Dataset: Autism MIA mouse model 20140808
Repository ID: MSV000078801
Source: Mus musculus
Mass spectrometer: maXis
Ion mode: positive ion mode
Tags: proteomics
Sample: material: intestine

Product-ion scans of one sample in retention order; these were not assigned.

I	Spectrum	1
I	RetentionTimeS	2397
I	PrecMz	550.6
	(141.6 13.8)
	(298.4 12.7)
	(373.2 13.2)
	(379.4 14.1)
	(419.2 20.3)
	(427.9 13.8)
	(547.3 12.2)
	(547.8 13.8)
	(548.3 19.5)
	(550.6 100.0)
END

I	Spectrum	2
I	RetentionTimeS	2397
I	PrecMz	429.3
	(149.0 21.6)
	(206.1 21.6)
	(331.3 24.1)
	(386.1 33.6)
	(387.2 18.3)
	(426.2 18.7)
	(427.3 39.8)
	(427.3 34.0)
	(429.2 20.3)
	(429.3 100.0)
END

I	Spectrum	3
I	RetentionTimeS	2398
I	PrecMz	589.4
	(204.1 22.8)
	(308.1 22.0)
	(352.6 20.8)
	(452.5 17.2)
	(500.4 16.8)
	(502.0 28.4)
	(530.5 18.0)
	(587.4 23.6)
	(589.4 100.0)
	(589.6 17.6)
END

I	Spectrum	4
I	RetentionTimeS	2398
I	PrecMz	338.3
	(64.9 73.2)
	(78.4 71.8)
	(97.1 70.4)
	(124.1 62.0)
	(180.8 73.2)
	(184.2 76.1)
	(257.3 59.1)
	(271.2 60.5)
	(338.3 100.0)
	(338.4 64.8)
END

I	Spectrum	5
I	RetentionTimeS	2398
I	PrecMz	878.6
	(58.3 32.7)
	(132.4 23.1)
	(166.1 26.1)
	(184.1 100.0)
	(184.1 23.1)
	(554.3 32.2)
	(630.4 22.6)
	(713.4 26.6)
	(874.7 23.6)
	(878.6 68.8)
END

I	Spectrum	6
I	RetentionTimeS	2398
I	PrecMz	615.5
	(221.1 29.2)
	(263.1 29.2)
	(384.8 31.1)
	(441.5 31.8)
	(561.4 29.8)
	(612.5 29.8)
	(613.3 43.7)
	(613.5 29.2)
	(615.2 29.8)
	(615.5 100.0)
END

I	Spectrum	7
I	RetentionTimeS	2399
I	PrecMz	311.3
	(112.0 11.9)
	(151.1 14.2)
	(264.9 12.5)
	(265.8 13.6)
	(268.1 13.6)
	(309.1 23.2)
	(309.2 13.0)
	(311.1 14.5)
	(311.2 12.2)
	(311.3 100.0)
END

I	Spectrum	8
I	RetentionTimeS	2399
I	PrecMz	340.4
	(75.2 43.2)
	(82.7 42.5)
	(114.1 35.3)
	(117.0 41.0)
	(121.1 46.8)
	(158.2 31.7)
	(256.1 37.4)
	(299.0 33.1)
	(338.3 53.2)
	(340.4 100.0)
END

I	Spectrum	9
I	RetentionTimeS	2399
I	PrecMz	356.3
	(87.6 53.6)
	(105.1 55.7)
	(147.1 57.7)
	(151.2 52.6)
	(252.3 46.4)
	(281.9 53.6)
	(331.3 70.1)
	(338.3 71.1)
	(339.4 58.8)
	(356.3 100.0)
END

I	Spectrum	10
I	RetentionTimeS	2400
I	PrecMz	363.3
	(146.1 48.6)
	(178.5 39.5)
	(289.3 40.4)
	(303.2 100.0)
	(305.2 43.1)
	(331.3 41.3)
	(347.1 50.4)
	(349.3 42.2)
	(363.2 44.0)
	(363.3 40.4)
END

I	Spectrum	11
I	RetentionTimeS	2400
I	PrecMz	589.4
	(66.7 21.8)
	(119.1 18.7)
	(299.1 20.6)
	(419.3 23.3)
	(554.3 21.4)
	(587.4 37.4)
	(587.5 23.3)
	(587.6 22.5)
	(589.4 100.0)
	(589.5 29.8)
END

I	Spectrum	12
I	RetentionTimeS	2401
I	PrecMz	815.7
	(97.9 16.7)
	(147.0 24.0)
	(184.1 100.0)
	(185.1 22.3)
	(811.6 44.4)
	(812.6 39.3)
	(813.6 29.4)
	(813.6 29.4)
	(815.5 28.0)
	(815.6 18.1)
END

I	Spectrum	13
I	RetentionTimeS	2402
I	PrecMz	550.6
	(140.1 19.5)
	(193.1 18.7)
	(201.0 22.4)
	(247.1 22.4)
	(311.3 19.9)
	(331.2 22.4)
	(373.2 37.8)
	(461.4 20.8)
	(550.4 27.4)
	(550.6 100.0)
END

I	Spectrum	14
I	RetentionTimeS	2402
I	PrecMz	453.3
	(224.1 41.7)
	(235.0 35.6)
	(281.2 33.3)
	(349.4 34.8)
	(352.2 38.6)
	(369.3 51.5)
	(450.2 38.6)
	(453.1 40.9)
	(453.3 100.0)
	(453.4 46.2)
END

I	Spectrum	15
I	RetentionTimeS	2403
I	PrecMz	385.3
	(101.8 27.0)
	(223.0 31.9)
	(333.4 30.1)
	(361.2 27.6)
	(368.3 78.5)
	(383.2 27.0)
	(383.3 29.4)
	(383.4 35.0)
	(385.2 47.9)
	(385.3 100.0)
END

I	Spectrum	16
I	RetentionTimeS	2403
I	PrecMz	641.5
	(293.3 28.7)
	(311.3 27.7)
	(311.8 25.2)
	(373.2 48.0)
	(466.4 30.7)
	(524.0 33.2)
	(524.3 34.6)
	(639.4 23.8)
	(639.6 23.3)
	(641.5 100.0)
END

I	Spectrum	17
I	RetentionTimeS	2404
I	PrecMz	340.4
	(111.1 37.5)
	(224.2 26.2)
	(228.9 40.6)
	(261.0 28.8)
	(301.1 29.4)
	(302.2 25.0)
	(323.3 33.1)
	(338.2 28.1)
	(338.3 26.9)
	(340.4 100.0)
END

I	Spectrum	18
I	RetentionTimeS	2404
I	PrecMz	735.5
	(311.3 42.3)
	(354.3 45.0)
	(380.0 54.9)
	(491.0 42.3)
	(591.4 46.9)
	(667.5 56.7)
	(668.6 60.4)
	(731.5 46.9)
	(735.5 100.0)
	(735.6 64.8)
END

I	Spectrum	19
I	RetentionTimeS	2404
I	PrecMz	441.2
	(117.1 8.9)
	(231.1 9.1)
	(260.2 9.1)
	(355.2 10.1)
	(373.2 100.0)
	(374.2 21.5)
	(377.3 9.5)
	(438.3 10.1)
	(438.6 9.3)
	(441.3 32.0)
END

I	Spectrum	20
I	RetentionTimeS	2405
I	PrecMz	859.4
	(51.3 18.8)
	(98.4 17.4)
	(373.2 100.0)
	(374.2 29.6)
	(791.4 33.2)
	(792.4 19.4)
	(856.8 25.0)
	(857.5 21.7)
	(857.7 17.8)
	(859.5 20.7)
END

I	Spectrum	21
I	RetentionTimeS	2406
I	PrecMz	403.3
	(135.0 23.5)
	(149.0 21.9)
	(159.0 34.2)
	(184.1 32.6)
	(187.1 26.0)
	(289.2 23.5)
	(401.3 29.6)
	(401.3 39.3)
	(403.2 26.5)
	(403.3 100.0)
END

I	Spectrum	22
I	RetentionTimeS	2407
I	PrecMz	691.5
	(184.1 52.6)
	(187.8 35.3)
	(245.1 33.1)
	(330.7 39.1)
	(373.2 54.9)
	(374.2 43.6)
	(405.2 36.8)
	(511.4 33.8)
	(673.5 33.8)
	(691.5 100.0)
END

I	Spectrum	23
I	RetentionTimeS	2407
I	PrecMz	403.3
	(69.0 18.7)
	(137.0 22.6)
	(151.1 22.6)
	(192.5 20.8)
	(266.0 28.1)
	(295.2 19.2)
	(305.2 20.8)
	(349.3 23.0)
	(400.3 22.1)
	(403.3 100.0)
END

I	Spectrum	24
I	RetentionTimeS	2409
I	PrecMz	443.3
	(139.1 19.2)
	(155.1 23.2)
	(249.1 25.0)
	(275.9 19.6)
	(373.2 97.3)
	(374.2 35.7)
	(377.3 23.2)
	(424.2 20.5)
	(441.3 19.6)
	(443.3 100.0)
END

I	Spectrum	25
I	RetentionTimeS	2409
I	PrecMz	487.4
	(346.2 18.7)
	(350.2 20.7)
	(397.7 23.6)
	(416.3 19.1)
	(445.3 36.6)
	(453.8 20.3)
	(485.2 19.1)
	(485.3 18.7)
	(487.4 100.0)
	(487.4 30.1)
END

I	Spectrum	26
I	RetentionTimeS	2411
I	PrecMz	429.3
	(159.0 27.2)
	(227.0 80.3)
	(228.0 25.1)
	(234.3 19.7)
	(257.0 20.1)
	(282.9 22.6)
	(365.3 26.4)
	(427.3 27.6)
	(429.3 100.0)
	(429.4 19.3)
END

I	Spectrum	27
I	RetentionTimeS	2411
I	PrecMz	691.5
	(55.1 19.0)
	(173.1 23.4)
	(202.1 19.0)
	(239.1 25.5)
	(384.6 22.9)
	(536.7 20.8)
	(661.9 21.2)
	(688.4 19.9)
	(691.5 100.0)
	(691.5 19.9)
END

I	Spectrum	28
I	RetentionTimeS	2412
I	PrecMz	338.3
	(77.8 29.3)
	(107.1 41.4)
	(154.8 29.3)
	(170.2 27.4)
	(219.2 31.2)
	(240.3 35.7)
	(303.3 29.9)
	(321.3 27.4)
	(322.3 28.0)
	(338.3 100.0)
END

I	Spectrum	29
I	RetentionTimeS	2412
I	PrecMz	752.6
	(151.1 35.6)
	(177.2 33.1)
	(244.1 35.0)
	(361.3 40.5)
	(378.5 35.6)
	(636.2 33.1)
	(711.4 65.6)
	(749.5 32.5)
	(752.5 100.0)
	(752.6 37.4)
END

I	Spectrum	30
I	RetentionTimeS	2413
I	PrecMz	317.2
	(105.3 22.7)
	(122.1 17.4)
	(155.1 21.1)
	(160.1 17.4)
	(186.1 16.1)
	(209.2 21.1)
	(261.8 19.8)
	(315.2 23.1)
	(317.1 21.5)
	(317.2 100.0)
END

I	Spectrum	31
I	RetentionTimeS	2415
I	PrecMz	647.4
	(205.9 26.8)
	(223.2 27.8)
	(227.0 28.8)
	(317.2 25.8)
	(363.6 26.8)
	(467.8 26.3)
	(509.2 36.4)
	(539.1 25.2)
	(593.3 34.8)
	(647.4 100.0)
END

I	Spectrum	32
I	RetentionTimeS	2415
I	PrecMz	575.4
	(142.1 46.9)
	(226.9 37.8)
	(373.2 66.7)
	(467.3 61.3)
	(490.3 41.4)
	(509.2 53.2)
	(573.4 58.5)
	(573.8 45.9)
	(575.4 100.0)
	(575.5 39.6)
END

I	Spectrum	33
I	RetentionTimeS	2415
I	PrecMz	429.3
	(159.0 57.7)
	(175.3 33.3)
	(227.0 33.9)
	(298.3 28.6)
	(310.2 26.8)
	(317.2 26.8)
	(363.3 25.6)
	(427.3 69.0)
	(429.3 33.3)
	(429.3 100.0)
END

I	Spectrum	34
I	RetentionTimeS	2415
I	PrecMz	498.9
	(97.1 55.7)
	(121.0 52.6)
	(204.2 53.6)
	(226.9 64.9)
	(227.0 52.6)
	(362.9 100.0)
	(496.8 55.7)
	(497.3 57.7)
	(497.4 64.9)
	(499.3 74.2)
END

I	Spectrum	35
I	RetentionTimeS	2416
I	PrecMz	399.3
	(88.4 14.7)
	(97.1 13.5)
	(109.1 12.8)
	(184.1 13.5)
	(218.9 16.8)
	(298.2 17.1)
	(334.3 14.4)
	(352.2 13.1)
	(397.3 15.3)
	(399.3 100.0)
END

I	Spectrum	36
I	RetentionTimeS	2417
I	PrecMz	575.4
	(373.2 32.7)
	(373.2 24.6)
	(380.2 22.8)
	(467.3 22.3)
	(509.2 28.4)
	(572.5 26.5)
	(573.4 28.9)
	(573.5 25.1)
	(575.4 100.0)
	(575.5 21.8)
END

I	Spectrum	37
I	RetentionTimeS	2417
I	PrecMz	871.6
	(184.1 33.8)
	(431.1 31.1)
	(533.2 34.4)
	(593.3 56.7)
	(808.3 32.4)
	(827.0 33.1)
	(828.5 37.8)
	(868.7 37.8)
	(869.6 55.4)
	(871.6 100.0)
END

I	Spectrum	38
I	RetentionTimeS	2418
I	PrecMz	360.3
	(157.6 17.8)
	(159.0 31.8)
	(227.0 60.5)
	(237.1 24.8)
	(314.3 22.3)
	(358.2 26.1)
	(358.4 24.2)
	(360.3 100.0)
	(360.4 20.4)
	(360.7 27.4)
END

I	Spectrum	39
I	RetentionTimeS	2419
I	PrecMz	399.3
	(218.9 26.2)
	(273.1 23.6)
	(317.2 18.7)
	(353.9 17.3)
	(375.7 18.2)
	(391.8 19.1)
	(397.3 23.1)
	(399.2 17.8)
	(399.3 100.0)
	(399.3 20.4)
END

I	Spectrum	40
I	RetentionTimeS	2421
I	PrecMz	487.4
	(146.0 15.4)
	(228.2 17.5)
	(317.5 13.9)
	(319.3 14.2)
	(349.2 16.3)
	(373.7 17.8)
	(445.3 25.6)
	(464.3 15.4)
	(485.4 16.9)
	(487.4 100.0)
END

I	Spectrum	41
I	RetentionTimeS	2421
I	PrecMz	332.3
	(91.1 39.1)
	(108.4 31.1)
	(150.1 29.2)
	(158.7 28.6)
	(215.1 33.5)
	(240.3 30.4)
	(270.1 29.8)
	(296.2 34.2)
	(332.3 100.0)
	(332.4 32.9)
END

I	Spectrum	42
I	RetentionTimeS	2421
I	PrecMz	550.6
	(185.1 40.2)
	(217.0 38.5)
	(264.3 41.9)
	(386.3 43.6)
	(401.3 35.9)
	(410.9 42.7)
	(462.4 40.2)
	(493.2 35.9)
	(548.5 44.4)
	(550.6 100.0)
END

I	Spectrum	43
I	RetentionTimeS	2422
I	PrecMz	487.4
	(258.5 15.0)
	(348.3 25.2)
	(349.2 18.7)
	(379.3 14.6)
	(391.2 16.7)
	(418.2 15.0)
	(450.2 15.3)
	(452.3 17.0)
	(485.2 19.0)
	(487.4 100.0)
END

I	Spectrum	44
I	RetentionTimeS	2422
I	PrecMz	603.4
	(184.1 17.1)
	(217.2 18.1)
	(299.1 14.9)
	(322.2 14.6)
	(467.3 22.9)
	(468.3 17.5)
	(570.4 18.4)
	(601.5 18.4)
	(603.4 100.0)
	(603.5 24.4)
END

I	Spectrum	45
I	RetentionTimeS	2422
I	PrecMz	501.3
	(159.0 34.6)
	(207.6 24.6)
	(227.0 53.1)
	(268.9 19.7)
	(294.9 25.9)
	(362.9 31.6)
	(467.3 22.4)
	(499.3 30.7)
	(499.4 35.1)
	(501.3 100.0)
END

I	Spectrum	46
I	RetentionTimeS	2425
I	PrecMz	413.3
	(238.0 28.3)
	(339.9 34.2)
	(348.3 32.2)
	(377.3 38.8)
	(396.3 30.3)
	(410.3 27.6)
	(411.2 34.2)
	(411.3 36.2)
	(413.3 100.0)
	(413.5 27.6)
END

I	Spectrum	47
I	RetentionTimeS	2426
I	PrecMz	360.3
	(67.3 6.4)
	(76.6 8.0)
	(157.8 7.9)
	(159.0 7.4)
	(204.8 7.2)
	(250.1 8.8)
	(266.5 6.7)
	(293.1 7.3)
	(299.5 7.9)
	(360.3 100.0)
END

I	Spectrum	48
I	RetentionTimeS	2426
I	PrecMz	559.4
	(272.3 30.1)
	(357.2 26.6)
	(384.2 30.1)
	(517.1 26.6)
	(538.2 31.5)
	(547.3 27.3)
	(557.3 42.0)
	(557.4 33.6)
	(557.4 28.0)
	(559.4 100.0)
END

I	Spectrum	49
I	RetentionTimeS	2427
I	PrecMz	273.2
	(107.1 30.2)
	(192.1 11.2)
	(221.0 19.6)
	(230.2 21.2)
	(260.1 11.7)
	(262.4 19.0)
	(271.1 20.1)
	(273.1 26.8)
	(273.1 25.7)
	(273.2 100.0)
END

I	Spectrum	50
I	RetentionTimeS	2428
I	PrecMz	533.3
	(130.0 29.2)
	(135.0 17.8)
	(428.7 19.1)
	(435.2 17.4)
	(501.3 20.5)
	(531.3 17.8)
	(531.4 51.0)
	(533.3 100.0)
	(533.3 29.2)
	(533.4 25.8)
END

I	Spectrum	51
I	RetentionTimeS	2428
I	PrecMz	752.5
	(175.1 40.3)
	(215.2 44.6)
	(307.9 48.9)
	(338.3 41.0)
	(361.3 65.5)
	(392.3 52.5)
	(715.1 43.2)
	(750.6 43.9)
	(752.5 71.2)
	(752.6 100.0)
END

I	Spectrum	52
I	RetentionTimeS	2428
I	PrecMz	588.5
	(55.6 52.6)
	(139.2 63.1)
	(210.1 60.0)
	(270.3 50.5)
	(273.2 100.0)
	(321.2 52.6)
	(323.1 53.7)
	(500.8 52.6)
	(588.4 51.6)
	(588.5 60.0)
END

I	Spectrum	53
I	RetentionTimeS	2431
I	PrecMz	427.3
	(159.0 41.6)
	(227.0 62.0)
	(294.9 40.7)
	(335.4 46.9)
	(360.3 52.2)
	(360.4 45.1)
	(424.8 40.7)
	(425.3 100.0)
	(427.3 83.2)
	(427.3 57.5)
END

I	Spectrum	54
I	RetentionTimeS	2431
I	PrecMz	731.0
	(339.3 34.9)
	(454.8 32.5)
	(458.8 32.0)
	(665.5 52.9)
	(667.5 50.0)
	(726.5 29.1)
	(727.5 30.8)
	(727.9 27.9)
	(728.6 46.5)
	(731.0 100.0)
END

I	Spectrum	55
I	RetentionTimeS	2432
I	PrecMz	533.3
	(120.1 22.5)
	(395.3 21.3)
	(433.2 33.7)
	(434.2 21.7)
	(531.4 86.8)
	(533.1 21.3)
	(533.3 100.0)
	(533.4 31.4)
	(533.4 30.6)
	(533.4 20.9)
END

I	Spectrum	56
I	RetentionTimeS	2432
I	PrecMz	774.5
	(71.9 44.9)
	(176.1 44.9)
	(184.1 74.3)
	(226.9 44.0)
	(266.1 44.0)
	(478.3 50.4)
	(641.5 75.2)
	(772.5 51.4)
	(774.2 47.7)
	(774.5 100.0)
END

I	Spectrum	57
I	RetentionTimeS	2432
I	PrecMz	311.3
	(111.7 31.1)
	(186.2 37.0)
	(299.3 38.6)
	(309.1 100.0)
	(309.3 40.3)
	(309.4 30.2)
	(311.2 31.1)
	(311.2 42.0)
	(311.2 95.0)
	(311.3 42.0)
END

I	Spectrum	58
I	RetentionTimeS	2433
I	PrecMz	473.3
	(121.0 34.4)
	(135.0 41.2)
	(172.1 35.1)
	(360.3 47.3)
	(404.1 37.4)
	(456.2 42.0)
	(471.1 55.7)
	(471.3 37.4)
	(473.3 38.2)
	(473.3 100.0)
END

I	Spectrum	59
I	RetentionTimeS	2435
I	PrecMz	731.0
	(131.1 52.6)
	(247.2 55.8)
	(340.3 100.0)
	(620.2 56.9)
	(727.9 53.7)
	(728.0 64.2)
	(728.5 60.0)
	(729.3 54.7)
	(730.8 59.0)
	(731.0 100.0)
END

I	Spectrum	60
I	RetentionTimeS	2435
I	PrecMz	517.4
	(355.0 23.3)
	(395.3 23.3)
	(410.3 25.9)
	(494.7 22.0)
	(515.4 100.0)
	(515.4 33.1)
	(515.4 27.1)
	(515.5 22.5)
	(517.3 33.9)
	(517.4 56.3)
END

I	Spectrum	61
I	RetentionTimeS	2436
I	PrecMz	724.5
	(279.3 45.0)
	(339.3 38.2)
	(475.4 37.4)
	(501.3 42.7)
	(596.4 35.1)
	(719.5 36.6)
	(721.5 81.7)
	(722.4 55.7)
	(722.7 35.9)
	(724.5 100.0)
END

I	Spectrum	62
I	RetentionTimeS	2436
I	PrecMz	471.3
	(265.9 29.4)
	(271.0 30.1)
	(277.1 30.7)
	(403.3 49.1)
	(468.3 31.3)
	(469.3 35.6)
	(469.3 31.3)
	(469.8 34.4)
	(471.3 35.0)
	(471.3 100.0)
END

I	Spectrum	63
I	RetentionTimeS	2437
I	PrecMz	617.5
	(196.2 43.9)
	(267.6 55.1)
	(313.2 43.0)
	(321.2 63.6)
	(381.3 52.3)
	(481.3 42.1)
	(592.4 60.7)
	(601.5 41.1)
	(617.4 58.9)
	(617.5 100.0)
END

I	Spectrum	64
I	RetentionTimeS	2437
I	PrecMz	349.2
	(64.3 14.8)
	(105.5 20.5)
	(236.1 16.1)
	(287.7 14.5)
	(303.2 11.4)
	(324.3 11.0)
	(328.1 11.4)
	(347.3 11.4)
	(349.2 100.0)
	(349.3 14.5)
END

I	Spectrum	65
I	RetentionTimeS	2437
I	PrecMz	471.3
	(172.1 31.0)
	(219.2 32.9)
	(271.0 29.7)
	(351.2 28.5)
	(361.3 29.1)
	(403.3 39.2)
	(460.2 28.5)
	(468.8 32.9)
	(469.3 52.5)
	(471.3 100.0)
END

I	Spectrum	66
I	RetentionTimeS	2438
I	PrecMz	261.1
	(80.1 41.7)
	(161.1 45.2)
	(181.0 15.5)
	(191.2 71.4)
	(208.9 50.0)
	(218.1 39.3)
	(252.9 32.2)
	(261.1 100.0)
	(261.2 59.5)
	(261.4 19.0)
END

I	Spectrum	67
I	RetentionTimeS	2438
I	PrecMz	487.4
	(117.1 22.3)
	(264.2 20.9)
	(265.5 21.4)
	(271.0 26.8)
	(274.4 22.3)
	(323.1 24.5)
	(349.2 32.3)
	(485.3 21.8)
	(487.3 23.2)
	(487.4 100.0)
END

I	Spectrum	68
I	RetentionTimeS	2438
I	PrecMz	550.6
	(212.2 21.0)
	(252.3 17.1)
	(311.3 19.2)
	(347.5 18.9)
	(349.2 30.2)
	(350.2 26.0)
	(481.3 20.6)
	(485.2 22.4)
	(548.5 18.5)
	(550.6 100.0)
END

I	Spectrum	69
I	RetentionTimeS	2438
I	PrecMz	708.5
	(359.5 36.3)
	(374.3 30.2)
	(641.5 100.0)
	(641.6 28.0)
	(642.5 59.9)
	(643.5 36.8)
	(705.4 30.2)
	(705.5 31.9)
	(705.6 32.4)
	(708.5 86.3)
END

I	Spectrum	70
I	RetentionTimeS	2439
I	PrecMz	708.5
	(336.7 37.7)
	(374.3 39.4)
	(641.5 100.0)
	(642.5 28.4)
	(704.6 31.7)
	(705.4 36.1)
	(705.5 33.9)
	(706.5 35.0)
	(706.6 35.5)
	(708.5 79.8)
END

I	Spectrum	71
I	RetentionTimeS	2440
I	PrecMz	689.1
	(349.2 100.0)
	(404.1 21.1)
	(421.0 19.4)
	(485.2 50.4)
	(488.9 21.1)
	(600.7 20.3)
	(685.4 23.1)
	(687.4 22.7)
	(689.4 28.1)
	(689.5 27.3)
END

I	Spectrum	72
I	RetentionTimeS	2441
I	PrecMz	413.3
	(138.1 33.3)
	(189.0 28.2)
	(301.2 28.9)
	(308.3 34.0)
	(312.3 30.8)
	(349.2 93.6)
	(349.3 33.3)
	(367.2 33.3)
	(413.3 85.9)
	(413.3 100.0)
END

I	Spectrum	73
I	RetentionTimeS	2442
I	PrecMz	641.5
	(68.6 21.4)
	(171.0 22.5)
	(247.1 24.6)
	(255.8 21.4)
	(259.2 26.2)
	(360.3 21.4)
	(409.3 20.8)
	(592.2 32.6)
	(639.4 62.5)
	(641.5 100.0)
END

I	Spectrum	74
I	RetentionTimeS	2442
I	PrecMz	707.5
	(184.1 35.8)
	(213.1 26.3)
	(217.1 26.8)
	(310.8 29.0)
	(641.5 39.5)
	(642.5 35.3)
	(643.6 37.9)
	(704.5 32.1)
	(704.8 27.9)
	(707.5 100.0)
END

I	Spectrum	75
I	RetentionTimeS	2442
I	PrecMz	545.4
	(133.0 17.2)
	(149.0 20.1)
	(151.0 17.2)
	(167.1 15.7)
	(236.1 15.7)
	(491.3 15.4)
	(522.4 16.1)
	(543.3 18.7)
	(545.4 100.0)
	(545.6 16.8)
END

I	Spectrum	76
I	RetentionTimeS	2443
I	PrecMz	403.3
	(184.1 12.3)
	(237.8 14.4)
	(255.2 15.3)
	(288.2 16.9)
	(361.3 11.4)
	(381.9 16.9)
	(400.3 19.1)
	(401.3 19.1)
	(403.2 13.1)
	(403.3 100.0)
END

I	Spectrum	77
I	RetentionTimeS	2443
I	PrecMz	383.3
	(91.9 21.7)
	(177.2 26.8)
	(299.7 22.2)
	(328.1 25.8)
	(368.3 20.2)
	(381.0 29.8)
	(381.3 35.9)
	(381.3 48.0)
	(383.3 100.0)
	(383.3 43.4)
END

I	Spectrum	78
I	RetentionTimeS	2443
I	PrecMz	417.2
	(101.7 14.8)
	(199.1 16.6)
	(254.2 15.1)
	(273.8 16.9)
	(315.3 15.1)
	(349.2 100.0)
	(349.3 17.2)
	(350.2 56.0)
	(350.3 25.9)
	(417.3 28.9)
END

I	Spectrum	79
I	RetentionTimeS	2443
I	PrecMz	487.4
	(176.3 21.7)
	(349.2 76.1)
	(350.2 26.1)
	(351.2 19.5)
	(431.6 20.3)
	(446.3 19.0)
	(452.3 23.0)
	(485.3 19.9)
	(485.4 38.9)
	(487.4 100.0)
END

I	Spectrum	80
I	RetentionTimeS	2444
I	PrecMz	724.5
	(46.2 24.6)
	(149.1 34.8)
	(164.0 45.5)
	(305.3 27.8)
	(349.2 26.7)
	(465.3 27.8)
	(601.5 25.7)
	(685.4 34.8)
	(721.5 69.0)
	(724.5 100.0)
END

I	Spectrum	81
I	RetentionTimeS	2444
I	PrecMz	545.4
	(141.1 27.0)
	(167.1 23.2)
	(276.2 23.8)
	(309.1 23.8)
	(379.2 36.8)
	(392.6 22.7)
	(514.3 22.2)
	(516.2 24.3)
	(519.4 23.8)
	(545.4 100.0)
END

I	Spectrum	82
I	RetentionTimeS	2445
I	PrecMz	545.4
	(126.5 19.2)
	(141.1 34.6)
	(184.1 18.8)
	(199.1 18.3)
	(206.2 18.8)
	(264.3 22.9)
	(311.2 24.6)
	(475.1 19.6)
	(513.4 18.8)
	(545.4 100.0)
END

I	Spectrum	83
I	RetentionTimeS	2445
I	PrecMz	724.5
	(139.0 34.0)
	(163.1 34.6)
	(164.0 36.5)
	(339.3 46.5)
	(340.3 30.8)
	(653.4 56.0)
	(685.4 42.1)
	(721.5 69.2)
	(722.5 30.8)
	(724.5 100.0)
END

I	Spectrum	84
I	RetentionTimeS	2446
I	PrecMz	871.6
	(184.1 25.3)
	(487.4 17.5)
	(520.2 19.9)
	(533.3 25.3)
	(592.3 31.9)
	(593.3 34.3)
	(594.3 24.7)
	(867.6 20.2)
	(868.6 28.1)
	(871.6 100.0)
END

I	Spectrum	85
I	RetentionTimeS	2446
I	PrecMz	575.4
	(64.9 58.7)
	(210.1 51.1)
	(280.9 53.3)
	(322.2 66.3)
	(531.7 62.0)
	(572.3 55.4)
	(572.4 53.3)
	(572.5 51.1)
	(573.4 82.6)
	(575.4 100.0)
END

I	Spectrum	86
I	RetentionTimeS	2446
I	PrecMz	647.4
	(163.2 21.3)
	(177.0 23.4)
	(262.2 21.3)
	(343.2 20.0)
	(344.3 25.1)
	(349.2 34.5)
	(583.1 20.8)
	(629.6 20.8)
	(647.4 100.0)
	(647.5 20.0)
END

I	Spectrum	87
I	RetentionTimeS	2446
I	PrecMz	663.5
	(266.2 18.7)
	(283.3 14.8)
	(338.3 16.7)
	(341.3 15.4)
	(349.3 14.1)
	(441.2 14.5)
	(496.5 17.4)
	(661.4 14.1)
	(661.4 20.3)
	(663.5 100.0)
END

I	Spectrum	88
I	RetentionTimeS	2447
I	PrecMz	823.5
	(101.1 40.0)
	(147.0 41.5)
	(184.1 39.2)
	(417.2 32.3)
	(556.8 34.6)
	(564.3 33.1)
	(630.7 32.3)
	(653.5 38.5)
	(823.5 56.2)
	(823.6 100.0)
END

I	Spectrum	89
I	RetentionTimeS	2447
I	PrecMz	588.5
	(77.0 42.5)
	(121.0 34.6)
	(184.1 44.9)
	(441.6 47.2)
	(522.7 37.0)
	(573.1 40.9)
	(585.4 41.7)
	(586.4 47.2)
	(588.4 34.6)
	(588.5 100.0)
END

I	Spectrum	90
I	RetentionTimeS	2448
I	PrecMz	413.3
	(170.4 37.2)
	(184.1 34.0)
	(188.0 25.0)
	(209.0 34.0)
	(343.2 25.6)
	(349.2 89.7)
	(354.2 25.6)
	(413.2 32.1)
	(413.3 100.0)
	(413.4 35.3)
END

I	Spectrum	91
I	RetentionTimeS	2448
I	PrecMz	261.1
	(122.0 29.3)
	(161.1 41.3)
	(201.6 35.8)
	(214.6 28.4)
	(237.1 34.9)
	(245.0 36.7)
	(259.0 35.8)
	(259.1 48.6)
	(261.0 30.3)
	(261.1 100.0)
END

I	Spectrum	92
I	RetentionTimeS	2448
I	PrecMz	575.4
	(186.0 23.4)
	(373.2 22.3)
	(416.3 24.5)
	(491.3 24.5)
	(514.6 22.8)
	(572.4 22.8)
	(573.3 31.0)
	(573.4 23.4)
	(573.5 22.8)
	(575.4 100.0)
END

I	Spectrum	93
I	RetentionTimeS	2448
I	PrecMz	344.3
	(104.0 27.6)
	(109.1 30.1)
	(255.2 31.4)
	(257.2 34.6)
	(287.2 30.8)
	(298.3 28.2)
	(327.2 26.9)
	(328.2 33.3)
	(344.3 100.0)
	(344.3 37.8)
END

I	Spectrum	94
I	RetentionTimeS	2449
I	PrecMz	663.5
	(175.1 21.2)
	(184.1 19.4)
	(321.3 19.8)
	(341.3 20.7)
	(575.4 27.9)
	(626.3 21.6)
	(652.2 23.4)
	(661.3 21.6)
	(661.4 29.7)
	(663.5 100.0)
END

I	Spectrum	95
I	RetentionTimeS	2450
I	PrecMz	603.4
	(184.1 32.4)
	(225.1 28.5)
	(250.2 31.1)
	(307.1 27.1)
	(349.2 33.8)
	(599.9 33.8)
	(600.7 25.8)
	(601.4 27.8)
	(601.5 28.5)
	(603.4 100.0)
END

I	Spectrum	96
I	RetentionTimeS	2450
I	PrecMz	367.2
	(139.0 26.9)
	(223.1 24.7)
	(236.1 25.8)
	(237.9 24.7)
	(288.3 24.7)
	(307.2 25.3)
	(349.4 24.2)
	(365.2 40.3)
	(365.3 32.8)
	(367.2 100.0)
END

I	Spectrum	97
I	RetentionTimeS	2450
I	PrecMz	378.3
	(119.1 19.5)
	(136.0 14.1)
	(245.5 16.2)
	(271.2 14.8)
	(311.3 14.4)
	(343.2 19.5)
	(350.2 17.0)
	(362.2 15.5)
	(378.3 100.0)
	(378.4 16.6)
END

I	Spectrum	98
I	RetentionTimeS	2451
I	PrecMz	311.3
	(69.7 32.6)
	(97.1 32.6)
	(116.3 32.6)
	(124.2 37.9)
	(238.1 39.4)
	(256.2 32.6)
	(270.1 34.1)
	(309.1 47.7)
	(309.2 42.4)
	(311.3 100.0)
END

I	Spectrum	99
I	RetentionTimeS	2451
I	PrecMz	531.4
	(177.1 13.4)
	(267.2 14.9)
	(306.1 13.4)
	(309.6 14.6)
	(360.3 15.5)
	(389.6 18.3)
	(398.3 13.4)
	(493.2 13.4)
	(529.7 13.7)
	(531.4 100.0)
END

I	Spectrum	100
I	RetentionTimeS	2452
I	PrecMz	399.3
	(165.2 11.2)
	(239.2 10.2)
	(259.4 15.4)
	(310.3 14.4)
	(362.8 12.0)
	(396.3 14.6)
	(397.7 11.0)
	(399.0 15.4)
	(399.2 20.6)
	(399.3 100.0)
END

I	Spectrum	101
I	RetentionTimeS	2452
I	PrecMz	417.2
	(108.8 16.4)
	(148.0 20.5)
	(184.1 16.8)
	(337.5 22.5)
	(349.2 100.0)
	(349.3 16.4)
	(350.2 22.1)
	(401.3 18.0)
	(414.3 21.7)
	(415.3 18.8)
END

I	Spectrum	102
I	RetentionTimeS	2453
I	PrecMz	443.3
	(184.0 19.1)
	(247.3 17.8)
	(258.8 14.3)
	(277.1 14.0)
	(316.2 13.7)
	(333.2 14.6)
	(333.5 17.2)
	(375.2 40.5)
	(441.3 18.2)
	(443.3 100.0)
END

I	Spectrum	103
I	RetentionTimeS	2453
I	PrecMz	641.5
	(129.1 20.3)
	(199.0 22.1)
	(391.3 21.2)
	(423.8 25.2)
	(523.2 22.6)
	(607.9 21.7)
	(610.3 23.0)
	(638.4 22.6)
	(641.5 100.0)
	(641.6 33.6)
END

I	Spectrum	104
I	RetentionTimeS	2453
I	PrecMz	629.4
	(271.1 43.5)
	(296.0 33.3)
	(349.2 44.2)
	(375.2 52.9)
	(376.2 36.2)
	(457.3 37.0)
	(626.4 34.1)
	(627.4 44.9)
	(627.5 37.7)
	(629.4 100.0)
END

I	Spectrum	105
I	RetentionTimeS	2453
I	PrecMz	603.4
	(49.4 24.8)
	(244.7 25.6)
	(250.2 23.6)
	(273.1 24.0)
	(349.2 57.3)
	(350.2 27.6)
	(350.2 32.1)
	(601.4 30.5)
	(603.2 23.6)
	(603.4 100.0)
END

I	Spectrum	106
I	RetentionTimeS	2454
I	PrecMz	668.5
	(121.0 42.3)
	(184.1 41.5)
	(193.1 43.1)
	(311.3 64.2)
	(596.4 43.9)
	(665.4 51.2)
	(665.5 100.0)
	(666.5 48.0)
	(668.5 56.9)
	(668.6 65.0)
END

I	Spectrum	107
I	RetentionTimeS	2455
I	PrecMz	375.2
	(146.9 19.1)
	(190.1 16.7)
	(215.5 14.3)
	(284.3 15.4)
	(313.2 16.0)
	(329.2 16.0)
	(335.1 14.7)
	(359.2 15.4)
	(375.2 100.0)
	(375.3 42.0)
END

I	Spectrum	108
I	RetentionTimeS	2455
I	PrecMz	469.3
	(172.1 35.7)
	(325.2 31.8)
	(343.2 31.0)
	(368.3 44.2)
	(377.3 35.7)
	(403.3 87.6)
	(466.4 34.1)
	(467.3 66.7)
	(467.3 84.5)
	(469.3 100.0)
END

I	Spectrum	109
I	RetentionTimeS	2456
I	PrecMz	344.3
	(101.4 13.5)
	(119.4 14.9)
	(177.5 13.5)
	(241.3 24.0)
	(272.2 12.7)
	(293.2 12.4)
	(298.3 15.1)
	(299.2 25.3)
	(327.2 16.5)
	(344.3 100.0)
END

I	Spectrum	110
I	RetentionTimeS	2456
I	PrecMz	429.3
	(195.0 11.9)
	(247.0 11.2)
	(311.3 20.6)
	(329.2 10.7)
	(388.4 13.4)
	(389.0 10.9)
	(427.2 10.7)
	(427.3 24.8)
	(429.3 100.0)
	(429.3 18.6)
END

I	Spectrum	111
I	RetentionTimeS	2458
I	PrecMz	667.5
	(311.3 16.3)
	(339.3 13.5)
	(360.3 12.1)
	(501.4 16.5)
	(637.5 16.0)
	(663.4 25.9)
	(664.5 16.0)
	(665.1 11.6)
	(665.5 21.9)
	(667.5 100.0)
END

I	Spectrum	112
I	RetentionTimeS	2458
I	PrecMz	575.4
	(299.2 53.9)
	(364.2 34.6)
	(511.2 48.7)
	(511.2 34.6)
	(538.9 31.4)
	(573.4 47.4)
	(573.4 52.6)
	(573.5 69.9)
	(575.4 100.0)
	(575.5 37.8)
END

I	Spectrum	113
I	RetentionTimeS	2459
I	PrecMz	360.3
	(67.6 16.7)
	(80.7 14.9)
	(181.9 19.9)
	(223.1 18.4)
	(227.0 18.1)
	(315.2 16.3)
	(338.3 15.6)
	(358.2 15.2)
	(358.3 16.7)
	(360.3 100.0)
END

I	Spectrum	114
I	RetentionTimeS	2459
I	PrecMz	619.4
	(487.0 9.7)
	(616.5 11.3)
	(617.4 10.7)
	(617.4 24.2)
	(617.5 12.7)
	(617.5 12.5)
	(617.6 9.9)
	(619.3 13.3)
	(619.3 10.5)
	(619.4 100.0)
END

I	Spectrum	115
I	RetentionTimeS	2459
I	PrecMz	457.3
	(167.0 31.1)
	(171.9 33.5)
	(233.2 28.1)
	(271.2 26.8)
	(389.2 28.1)
	(408.4 28.1)
	(414.3 29.9)
	(434.1 31.1)
	(455.3 31.7)
	(457.3 100.0)
END

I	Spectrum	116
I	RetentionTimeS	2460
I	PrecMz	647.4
	(81.8 42.8)
	(203.2 48.9)
	(299.2 63.1)
	(371.2 39.8)
	(375.2 57.9)
	(511.0 38.4)
	(512.3 46.6)
	(539.3 39.8)
	(644.6 42.1)
	(647.4 100.0)
END

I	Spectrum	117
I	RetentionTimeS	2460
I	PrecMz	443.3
	(93.1 5.6)
	(249.8 7.1)
	(375.2 11.5)
	(375.3 5.5)
	(376.2 10.6)
	(376.3 8.1)
	(441.3 8.0)
	(441.3 14.4)
	(443.3 100.0)
	(443.3 33.8)
END

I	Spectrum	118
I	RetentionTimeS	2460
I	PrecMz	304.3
	(69.3 9.5)
	(91.1 9.2)
	(131.0 8.2)
	(150.7 8.0)
	(161.2 8.4)
	(182.2 9.9)
	(212.2 23.9)
	(213.2 8.8)
	(302.2 8.0)
	(304.3 100.0)
END
